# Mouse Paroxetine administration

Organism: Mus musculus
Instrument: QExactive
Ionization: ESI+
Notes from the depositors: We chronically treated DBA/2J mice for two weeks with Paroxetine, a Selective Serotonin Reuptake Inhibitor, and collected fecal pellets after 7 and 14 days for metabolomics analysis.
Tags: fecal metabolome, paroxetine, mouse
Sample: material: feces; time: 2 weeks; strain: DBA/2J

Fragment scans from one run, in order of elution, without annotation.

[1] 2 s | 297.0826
BEGIN PEAKS
  283.0306	999
  232.9286	288
  98.9066	250
  215.8565	240
  74.0966	226
END PEAKS

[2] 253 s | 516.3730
BEGIN PEAKS
  516.3715	999
  109.1015	31
  81.0703	30
  115.0759	30
  107.0860	26
  244.0976	26
  95.0857	24
  70.0656	24
  147.1165	22
  175.1482	20
  133.1018	19
  161.8283	19
  159.1183	19
  245.9869	18
  383.2973	18
  83.0862	17
  93.0147	16
  84.0814	16
  121.1018	16
  145.1023	16
  67.0033	14
  63.0180	13
END PEAKS

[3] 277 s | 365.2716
BEGIN PEAKS
  365.2675	999
  95.0860	27
  123.0438	19
  57.0704	19
  107.0852	17
  69.0702	16
  210.0614	15
  68.9378	13
END PEAKS
